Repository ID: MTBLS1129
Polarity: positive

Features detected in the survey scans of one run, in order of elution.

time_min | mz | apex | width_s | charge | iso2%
4.18 | 779.291 | 4.3e4 | 2 | - | -
4.18 | 650.229 | 4.2e4 | 2 | - | -
4.18 | 561.789 | 4.0e4 | 2 | - | -
4.18 | 656.741 | 4.0e4 | 2 | 2 | -
4.18 | 563.343 | 3.9e4 | 2 | - | -
4.18 | 562.916 | 3.8e4 | 2 | - | -
4.18 | 652.083 | 3.8e4 | 2 | 3 | -
4.18 | 652.740 | 3.8e4 | 3 | - | -
4.18 | 788.883 | 3.8e4 | 2 | 1 | -
4.18 | 780.476 | 3.7e4 | 2 | - | -
4.18 | 563.626 | 3.6e4 | 2 | - | -
4.18 | 660.088 | 3.6e4 | 2 | - | -
4.18 | 788.095 | 3.6e4 | 2 | - | -
4.18 | 569.205 | 3.5e4 | 2 | - | -
4.18 | 654.727 | 3.4e4 | 2 | 1 | -
4.18 | 657.572 | 3.3e4 | 2 | - | -
4.18 | 563.915 | 3.3e4 | 2 | - | -
4.18 | 781.272 | 3.2e4 | 2 | - | -
4.18 | 560.625 | 3.0e4 | 2 | - | -
4.18 | 969.352 | 3.0e4 | 2 | - | -
4.18 | 559.776 | 3.0e4 | 2 | - | -
4.18 | 781.070 | 2.9e4 | 2 | - | -
4.18 | 557.339 | 2.8e4 | 2 | - | -
4.18 | 788.294 | 2.8e4 | 3 | - | -
4.18 | 566.203 | 2.8e4 | 2 | - | -
4.18 | 664.241 | 2.7e4 | 2 | 2 | -
4.18 | 571.786 | 2.6e4 | 2 | - | -
4.18 | 560.773 | 2.5e4 | 2 | - | -
4.18 | 657.087 | 2.5e4 | 2 | - | -
4.18 | 568.229 | 2.5e4 | 2 | - | -
4.18 | 649.229 | 2.4e4 | 2 | 2 | -
4.18 | 980.354 | 2.4e4 | 2 | 2 | -
4.18 | 981.846 | 2.1e4 | 2 | - | -
4.18 | 658.382 | 2.1e4 | 1 | - | -
4.18 | 570.475 | 2.1e4 | 1 | - | -
4.18 | 570.329 | 2.0e4 | 2 | - | -
4.19 | 659.586 | 6.1e4 | 2 | 3 | -
4.19 | 569.352 | 5.2e4 | 2 | - | -
4.19 | 667.092 | 5.1e4 | 2 | - | -
4.19 | 568.932 | 4.8e4 | 2 | - | -
4.19 | 562.498 | 4.6e4 | 2 | - | -
4.19 | 575.925 | 4.0e4 | 3 | - | -
4.19 | 569.634 | 3.9e4 | 3 | - | -
4.19 | 789.082 | 3.8e4 | 2 | - | -
4.19 | 661.571 | 3.7e4 | 2 | - | -
4.19 | 567.935 | 3.7e4 | 2 | - | -
4.19 | 576.483 | 3.6e4 | 2 | - | -
4.19 | 569.782 | 3.6e4 | 2 | - | -
4.19 | 575.501 | 3.5e4 | 2 | - | -
4.19 | 797.693 | 3.3e4 | 2 | - | -
4.19 | 570.202 | 3.3e4 | 2 | - | -
4.19 | 568.083 | 3.3e4 | 2 | - | -
4.19 | 787.893 | 3.2e4 | 2 | - | -
4.19 | 789.285 | 2.8e4 | 2 | - | -
4.19 | 566.346 | 2.8e4 | 2 | - | -
4.19 | 806.701 | 2.8e4 | 2 | - | -
4.19 | 571.933 | 2.7e4 | 2 | - | -
4.19 | 576.629 | 2.7e4 | 2 | - | -
4.19 | 572.784 | 2.6e4 | 2 | - | -
4.19 | 576.208 | 2.6e4 | 2 | - | -
4.19 | 991.611 | 2.4e4 | 2 | - | -
4.19 | 569.918 | 2.4e4 | 2 | - | -
4.19 | 578.935 | 2.4e4 | 2 | - | -
4.19 | 663.240 | 2.4e4 | 1 | - | -
4.19 | 981.596 | 2.3e4 | 2 | - | -
4.19 | 579.484 | 2.3e4 | 2 | - | -
4.19 | 660.912 | 2.3e4 | 2 | - | -
4.19 | 788.683 | 2.2e4 | 2 | - | -
4.19 | 579.630 | 2.2e4 | 2 | - | -
4.19 | 665.737 | 2.1e4 | 2 | - | -
4.19 | 992.851 | 2.1e4 | 2 | - | -
4.19 | 659.410 | 1.8e4 | 1 | - | -
4.19 | 678.915 | 1.8e4 | 2 | - | -
4.19 | 668.740 | 5.9e4 | 2 | - | -
4.19 | 574.937 | 5.5e4 | 3 | - | -
4.19 | 581.220 | 5.5e4 | 2 | - | -
4.19 | 574.794 | 4.9e4 | 2 | - | -
4.19 | 668.088 | 4.7e4 | 3 | - | -
4.19 | 674.256 | 4.2e4 | 2 | 3 | -
4.19 | 666.922 | 4.1e4 | 2 | 3 | -
4.19 | 575.216 | 3.9e4 | 2 | - | -
4.19 | 581.086 | 3.8e4 | 2 | - | -
4.19 | 581.789 | 3.7e4 | 2 | - | -
4.19 | 581.505 | 3.7e4 | 2 | - | -
4.19 | 582.638 | 3.6e4 | 2 | - | -
4.19 | 578.785 | 3.3e4 | 2 | - | -
4.19 | 586.946 | 3.3e4 | 2 | - | -
4.19 | 797.890 | 3.2e4 | 2 | - | -
4.19 | 582.781 | 3.2e4 | 2 | - | -
4.19 | 796.896 | 3.1e4 | 2 | - | -
4.19 | 666.749 | 3.0e4 | 1 | 2 | -
4.19 | 681.760 | 3.0e4 | 3 | 2 | -
4.19 | 675.911 | 2.9e4 | 2 | - | -
4.19 | 805.701 | 2.9e4 | 2 | - | -
4.19 | 576.347 | 2.8e4 | 2 | - | -
4.19 | 796.699 | 2.8e4 | 2 | - | -
4.19 | 582.216 | 2.8e4 | 2 | - | -
4.19 | 672.245 | 2.8e4 | 2 | - | -
4.19 | 806.495 | 2.5e4 | 2 | - | -
4.19 | 991.359 | 2.1e4 | 2 | - | -
4.19 | 992.603 | 2.1e4 | 2 | - | -
4.19 | 578.635 | 2.1e4 | 2 | - | -
4.19 | 806.295 | 2.0e4 | 2 | - | -
4.19 | 578.482 | 2.0e4 | 2 | - | -
4.19 | 679.751 | 2.0e4 | 2 | - | -
4.19 | 671.751 | 1.9e4 | 1 | - | -
4.19 | 683.750 | 1.6e4 | 2 | - | -
4.19 | 585.484 | 1.5e4 | 2 | - | -
4.20 | 587.650 | 5.7e4 | 2 | - | -
4.20 | 675.084 | 5.1e4 | 2 | 3 | -
4.20 | 581.367 | 4.8e4 | 1 | - | -
4.20 | 587.510 | 4.6e4 | 2 | - | -
4.20 | 682.423 | 4.2e4 | 3 | 3 | -
4.20 | 587.796 | 4.1e4 | 2 | - | -
4.20 | 683.252 | 4.1e4 | 2 | - | -
4.20 | 588.221 | 4.0e4 | 3 | - | -
4.20 | 588.362 | 3.9e4 | 2 | - | -
4.20 | 681.599 | 3.4e4 | 2 | 2 | -
4.20 | 674.423 | 3.3e4 | 2 | 3 | -
4.20 | 588.502 | 3.1e4 | 2 | - | -
4.20 | 674.918 | 3.1e4 | 3 | 2 | -
4.20 | 587.094 | 2.9e4 | 2 | - | -
4.20 | 683.418 | 2.9e4 | 2 | - | -
4.20 | 580.657 | 2.9e4 | 2 | - | -
4.20 | 586.799 | 2.8e4 | 2 | - | -
4.20 | 588.930 | 2.8e4 | 2 | - | -
4.20 | 593.099 | 2.6e4 | 2 | - | -
4.20 | 580.511 | 2.6e4 | 2 | - | -
4.20 | 587.941 | 2.5e4 | 2 | - | -
4.20 | 676.742 | 2.4e4 | 2 | - | -
4.20 | 588.078 | 2.4e4 | 2 | - | -
4.20 | 814.510 | 2.3e4 | 2 | - | -
4.20 | 815.500 | 2.3e4 | 2 | - | -
4.20 | 580.944 | 2.3e4 | 1 | - | -
4.20 | 674.097 | 2.2e4 | 2 | - | -
4.20 | 824.106 | 2.2e4 | 2 | - | -
4.20 | 591.641 | 2.2e4 | 2 | - | -
4.20 | 584.940 | 2.1e4 | 2 | - | -
4.20 | 814.311 | 2.1e4 | 2 | - | -
4.20 | 681.928 | 2.0e4 | 2 | 3 | -
4.20 | 814.711 | 2.0e4 | 2 | - | -
4.20 | 590.640 | 2.0e4 | 2 | - | -
4.20 | 676.893 | 1.9e4 | 1 | - | -
4.20 | 678.754 | 1.8e4 | 2 | - | -
4.20 | 585.790 | 1.8e4 | 2 | - | -
4.20 | 683.584 | 1.7e4 | 2 | - | -
4.20 | 816.286 | 1.7e4 | 2 | - | -
4.20 | 592.951 | 1.6e4 | 2 | - | -
4.20 | 593.374 | 1.6e4 | 2 | - | -
4.20 | 585.939 | 1.5e4 | 2 | - | -
4.20 | 589.635 | 1.3e4 | 2 | - | -
4.20 | 593.945 | 5.0e4 | 2 | 1 | -
4.20 | 593.801 | 4.8e4 | 2 | - | -
4.20 | 594.651 | 4.1e4 | 2 | - | -
4.20 | 594.507 | 4.0e4 | 2 | - | -
4.20 | 689.760 | 3.8e4 | 2 | - | -
4.20 | 689.928 | 3.5e4 | 2 | - | -
4.20 | 600.942 | 3.5e4 | 2 | - | -
4.20 | 697.264 | 3.2e4 | 2 | 2 | -
4.20 | 689.106 | 3.1e4 | 2 | 2 | -
4.20 | 594.086 | 3.0e4 | 2 | - | -
4.20 | 690.755 | 3.0e4 | 2 | - | -
4.20 | 600.370 | 2.8e4 | 3 | - | -
4.20 | 593.658 | 2.7e4 | 2 | - | -
4.20 | 600.653 | 2.7e4 | 2 | - | -
4.20 | 696.435 | 2.6e4 | 2 | - | -
4.20 | 690.587 | 2.5e4 | 2 | 3 | -
4.20 | 587.363 | 2.5e4 | 2 | - | -
4.20 | 593.248 | 2.5e4 | 1 | - | -
4.20 | 580.796 | 2.3e4 | 2 | - | -
4.20 | 815.296 | 2.3e4 | 2 | - | -
4.20 | 594.224 | 2.2e4 | 2 | - | -
4.20 | 589.071 | 2.1e4 | 2 | - | -
4.20 | 595.359 | 2.1e4 | 2 | - | -
4.20 | 697.928 | 2.0e4 | 2 | - | -
4.20 | 824.305 | 2.0e4 | 2 | - | -
4.20 | 688.931 | 1.9e4 | 2 | 3 | -
4.20 | 596.951 | 1.9e4 | 2 | - | -
4.20 | 595.217 | 1.8e4 | 2 | - | -
4.20 | 824.505 | 1.7e4 | 2 | - | -
4.20 | 591.797 | 1.5e4 | 2 | - | -
4.20 | 595.075 | 1.5e4 | 2 | - | -
4.20 | 598.493 | 1.4e4 | 1 | - | -
4.20 | 688.763 | 1.4e4 | 1 | - | -
4.20 | 599.805 | 1.3e4 | 2 | - | -
4.21 | 594.799 | 3.6e4 | 2 | - | -
4.21 | 606.524 | 3.5e4 | 2 | - | -
4.21 | 600.232 | 3.4e4 | 2 | - | -
4.21 | 606.377 | 2.9e4 | 2 | - | -
4.21 | 599.950 | 2.9e4 | 2 | - | -
4.21 | 697.097 | 2.8e4 | 2 | 3 | -
4.21 | 601.084 | 2.6e4 | 2 | - | -
4.21 | 606.664 | 2.6e4 | 2 | - | -
4.21 | 599.525 | 2.3e4 | 2 | - | -
4.21 | 601.648 | 2.3e4 | 2 | - | -
4.21 | 605.958 | 2.1e4 | 2 | - | -
4.21 | 606.806 | 2.0e4 | 2 | - | -
4.21 | 599.668 | 2.0e4 | 2 | - | -
4.21 | 833.111 | 1.9e4 | 2 | - | -
4.21 | 696.271 | 1.9e4 | 2 | 3 | -
4.21 | 597.648 | 1.9e4 | 2 | - | -
4.21 | 705.265 | 1.9e4 | 2 | - | -
4.21 | 703.616 | 1.9e4 | 2 | - | -
4.21 | 605.671 | 1.7e4 | 2 | - | -
4.21 | 609.651 | 1.6e4 | 2 | - | -
4.21 | 601.226 | 1.6e4 | 2 | - | -
4.21 | 600.514 | 1.5e4 | 2 | - | -
4.21 | 832.909 | 1.5e4 | 2 | - | -
4.21 | 832.120 | 1.5e4 | 2 | - | -
4.21 | 599.380 | 1.5e4 | 1 | - | -
4.21 | 840.923 | 1.3e4 | 2 | - | -
4.21 | 600.802 | 3.7e4 | 2 | - | -
4.21 | 607.087 | 2.8e4 | 2 | - | -
4.21 | 613.377 | 2.6e4 | 2 | - | -
4.21 | 613.519 | 2.5e4 | 2 | - | -
4.21 | 607.230 | 2.3e4 | 2 | - | -
4.21 | 704.603 | 2.3e4 | 1 | - | -
4.21 | 607.371 | 2.1e4 | 2 | - | -
4.21 | 711.770 | 2.0e4 | 2 | - | -
4.21 | 607.659 | 1.9e4 | 1 | - | -
4.21 | 704.434 | 1.8e4 | 2 | 2 | -
4.21 | 612.526 | 1.7e4 | 2 | - | -
4.21 | 603.795 | 1.7e4 | 2 | - | -
4.21 | 603.956 | 1.5e4 | 2 | - | -
4.21 | 618.819 | 1.5e4 | 2 | - | -
4.21 | 841.717 | 1.4e4 | 2 | - | -
4.21 | 841.915 | 1.4e4 | 2 | - | -
4.21 | 609.795 | 1.1e4 | 2 | - | -
4.21 | 604.952 | 1.0e4 | 1 | - | -
4.22 | 612.809 | 3.4e4 | 3 | 1 | -
4.22 | 612.667 | 3.0e4 | 2 | 1 | -
4.22 | 618.962 | 2.9e4 | 2 | 1 | -
4.22 | 619.667 | 2.0e4 | 2 | - | -
4.22 | 611.958 | 1.9e4 | 2 | - | -
4.22 | 612.110 | 1.9e4 | 2 | - | -
4.22 | 719.106 | 1.7e4 | 2 | - | -
4.22 | 712.770 | 1.7e4 | 2 | - | -
4.22 | 711.118 | 1.7e4 | 2 | 2 | -
4.22 | 718.286 | 1.6e4 | 2 | - | -
4.22 | 719.275 | 1.5e4 | 2 | - | -
4.22 | 619.239 | 1.4e4 | 2 | - | -
4.22 | 612.258 | 1.3e4 | 2 | - | -
4.22 | 471.183 | 1.3e4 | 2 | - | -
4.22 | 718.447 | 1.3e4 | 2 | - | -
4.22 | 619.525 | 1.2e4 | 2 | - | -
4.22 | 618.261 | 1.2e4 | 2 | - | -
4.22 | 613.944 | 1.1e4 | 2 | - | -
4.22 | 615.812 | 1.0e4 | 2 | - | -
4.22 | 631.822 | 9.9e3 | 2 | - | -
4.22 | 841.516 | 9.6e3 | 1 | - | -
4.22 | 859.528 | 9.5e3 | 2 | - | -
4.22 | 858.735 | 8.3e3 | 2 | - | -
4.22 | 849.526 | 7.9e3 | 1 | - | -
4.23 | 238.061 | 2.2e4 | 2 | - | -
4.23 | 612.961 | 2.1e4 | 2 | - | -
4.23 | 626.098 | 1.6e4 | 1 | - | -
4.23 | 625.817 | 1.4e4 | 2 | - | -
4.23 | 113.963 | 1.3e4 | 83 | - | -
4.23 | 630.973 | 1.3e4 | 1 | - | -
4.23 | 624.545 | 1.2e4 | 2 | - | -
4.23 | 619.382 | 1.1e4 | 2 | - | -
4.23 | 625.671 | 1.1e4 | 2 | - | -
4.23 | 447.110 | 8.6e3 | 2 | - | -
4.23 | 296.085 | 8.6e3 | 1 | - | -
4.23 | 620.658 | 8.6e3 | 2 | - | -
4.23 | 630.829 | 8.6e3 | 2 | - | -
4.23 | 272.933 | 8.5e3 | 8 | - | -
4.23 | 760.582 | 8.1e3 | 26 | - | -
4.23 | 727.279 | 8.0e3 | 2 | - | -
4.23 | 631.386 | 7.8e3 | 2 | - | -
4.23 | 726.286 | 7.7e3 | 1 | - | -
4.23 | 718.779 | 6.4e3 | 2 | - | -
4.23 | 631.681 | 1.5e4 | 2 | - | -
4.23 | 719.443 | 1.1e4 | 2 | - | -
4.23 | 637.124 | 7.0e3 | 1 | - | -
4.24 | 637.971 | 1.1e4 | 2 | - | -
4.24 | 637.826 | 9.5e3 | 1 | - | -
4.24 | 650.548 | 6.4e3 | 1 | - | -
4.24 | 236.999 | 5.6e3 | 8 | - | -
4.27 | 479.142 | 2.8e4 | 3 | 1 | 105
4.27 | 247.244 | 1.8e4 | 2 | - | -
4.28 | 481.140 | 3.1e4 | 3 | 1 | -
4.28 | 290.074 | 9.2e3 | 4 | - | -
4.29 | 398.341 | 2.7e4 | 2 | 1 | -
4.29 | 202.215 | 1.1e4 | 2 | - | -
4.32 | 261.110 | 4.9e4 | 3 | 1 | -
4.32 | 160.987 | 7.2e3 | 77 | - | -
4.35 | 262.236 | 1.4e4 | 2 | - | -
4.35 | 199.184 | 1.0e4 | 3 | - | -
4.35 | 237.002 | 4.6e3 | 4 | - | -
4.38 | 504.262 | 4.8e4 | 2 | 1 | -
4.38 | 488.295 | 4.1e4 | 2 | 1 | 7
4.38 | 337.251 | 1.1e4 | 3 | - | -
4.38 | 448.305 | 8.0e3 | 2 | 1 | -
4.38 | 261.640 | 6.2e3 | 2 | - | -
4.38 | 244.645 | 5.5e3 | 2 | - | -
4.38 | 273.149 | 5.1e3 | 3 | - | -
4.40 | 236.999 | 4.7e3 | 6 | - | -
4.41 | 246.151 | 1.0e4 | 3 | - | -
4.41 | 216.098 | 5.5e3 | 3 | - | -
4.43 | 210.184 | 4.4e3 | 3 | - | -
4.44 | 128.019 | 8.9e3 | 124 | - | -
4.44 | 758.568 | 4.5e3 | 21 | - | -
4.45 | 272.933 | 7.8e3 | 9 | - | -
4.46 | 143.996 | 2.8e4 | 77 | - | -
4.48 | 464.281 | 7.4e3 | 3 | 1 | -
4.48 | 538.250 | 4.6e3 | 3 | - | -
4.49 | 126.993 | 4.3e3 | 7 | - | -
4.51 | 298.044 | 4.0e4 | 1 | - | -
4.51 | 198.940 | 1.4e4 | 2 | - | -
4.51 | 316.053 | 1.2e4 | 1 | - | -
4.51 | 101.950 | 9.6e3 | 27 | - | -
4.51 | 151.035 | 7.8e3 | 118 | - | -
4.51 | 273.955 | 7.8e3 | 15 | - | -
4.52 | 141.958 | 5.1e3 | 20 | - | -
4.53 | 236.999 | 4.6e3 | 3 | - | -
4.54 | 181.122 | 4.2e3 | 3 | - | -
4.56 | 557.219 | 9.4e3 | 2 | 1 | -
4.58 | 141.958 | 5.0e3 | 5 | - | -
4.60 | 287.173 | 8.2e3 | 3 | - | -
4.61 | 185.114 | 6.2e3 | 32 | - | -
4.62 | 126.989 | 4.6e3 | 5 | - | -
4.62 | 367.136 | 7.2e3 | 3 | - | -
4.64 | 250.177 | 8.8e3 | 7 | 1 | -
4.65 | 239.966 | 8.1e3 | 17 | - | -
4.67 | 301.075 | 5.0e3 | 46 | - | -
4.67 | 279.092 | 1.1e4 | 61 | - | -
4.69 | 126.993 | 4.5e3 | 3 | - | -
4.69 | 272.933 | 8.2e3 | 11 | - | -
4.70 | 271.188 | 1.1e4 | 3 | - | -
4.72 | 225.195 | 3.4e4 | 3 | - | -
4.73 | 128.951 | 1.3e4 | 124 | - | -
4.74 | 292.153 | 2.0e4 | 3 | 1 | -
4.74 | 215.092 | 5.3e3 | 51 | - | -
4.76 | 156.041 | 8.4e3 | 124 | - | -
4.76 | 165.046 | 6.5e3 | 106 | - | -
4.76 | 167.549 | 4.3e3 | 124 | - | -
4.77 | 236.999 | 5.3e3 | 20 | - | -
4.78 | 359.288 | 5.4e3 | 2 | - | -
4.78 | 260.166 | 4.3e3 | 3 | - | -
4.79 | 231.907 | 6.1e3 | 10 | - | -
4.80 | 272.936 | 7.6e3 | 3 | - | -
4.80 | 158.961 | 1.1e4 | 118 | - | -
4.80 | 272.933 | 8.2e3 | 7 | - | -
4.83 | 373.273 | 4.5e4 | 2 | 1 | -
4.83 | 244.638 | 1.6e4 | 2 | 2 | -
4.83 | 224.124 | 1.5e4 | 2 | 2 | -
4.83 | 447.241 | 8.8e3 | 2 | 1 | -
4.83 | 233.130 | 7.6e3 | 2 | - | -
4.83 | 493.246 | 7.6e3 | 2 | 1 | -
4.83 | 431.276 | 6.7e3 | 2 | - | -
4.86 | 309.131 | 9.8e3 | 2 | - | -
4.86 | 475.238 | 8.4e3 | 3 | 1 | -
4.86 | 365.277 | 5.6e3 | 3 | - | -
4.86 | 475.243 | 7.0e3 | 3 | 1 | -
4.87 | 304.263 | 9.3e3 | 2 | 1 | -
4.90 | 299.183 | 3.3e4 | 3 | 1 | -
4.90 | 488.267 | 1.5e4 | 2 | 1 | -
4.90 | 432.311 | 1.0e4 | 2 | 1 | -
4.90 | 244.638 | 8.7e3 | 3 | - | -
4.90 | 231.907 | 6.0e3 | 6 | - | -
4.90 | 265.153 | 5.6e3 | 2 | - | -
4.91 | 472.299 | 1.3e4 | 3 | 1 | -
4.93 | 230.246 | 5.0e4 | 2 | 1 | -
4.93 | 142.976 | 3.4e4 | 125 | - | -
4.93 | 255.945 | 1.3e4 | 47 | - | -
4.93 | 288.291 | 6.9e3 | 3 | - | -
4.94 | 272.936 | 8.6e3 | 2 | - | -
4.94 | 126.994 | 5.3e3 | 4 | - | -
4.95 | 123.040 | 1.3e4 | 125 | - | -
4.96 | 344.218 | 4.7e3 | 2 | - | -
4.98 | 245.077 | 5.6e3 | 3 | - | -
4.98 | 385.306 | 5.6e3 | 2 | - | -
5.01 | 414.299 | 4.3e4 | 2 | 1 | 4
5.01 | 488.268 | 7.7e3 | 3 | 1 | -
5.01 | 432.308 | 6.6e3 | 3 | 1 | -
5.01 | 472.300 | 6.4e3 | 2 | - | -
5.01 | 298.045 | 3.7e4 | 3 | - | -
5.01 | 188.918 | 1.3e4 | 1 | - | -
5.01 | 280.097 | 8.5e3 | 2 | - | -
5.01 | 231.909 | 8.5e3 | 64 | - | -
5.01 | 273.955 | 6.3e3 | 14 | - | -
5.01 | 259.991 | 4.5e3 | 3 | - | -
5.01 | 100.112 | 4.4e3 | 1 | - | -
5.02 | 167.013 | 1.8e4 | 122 | - | -
5.02 | 110.008 | 1.5e4 | 124 | - | -
5.02 | 184.003 | 1.4e4 | 116 | - | -
5.02 | 255.945 | 1.4e4 | 76 | - | -
5.02 | 254.249 | 7.3e3 | 3 | - | -
5.03 | 272.257 | 1.0e4 | 2 | - | -
5.04 | 139.018 | 6.3e3 | 123 | - | -
5.06 | 218.151 | 5.2e3 | 60 | - | -
5.08 | 288.291 | 3.7e4 | 2 | 1 | -
5.10 | 318.106 | 1.1e4 | 3 | 1 | 47
5.10 | 244.264 | 5.7e3 | 2 | - | -
5.11 | 491.230 | 3.5e4 | 2 | 1 | 53
5.11 | 215.158 | 3.1e4 | 3 | 1 | -
5.11 | 537.204 | 1.8e4 | 2 | 1 | 8
5.11 | 535.204 | 1.6e4 | 2 | 1 | -
5.11 | 236.999 | 4.8e3 | 34 | - | -
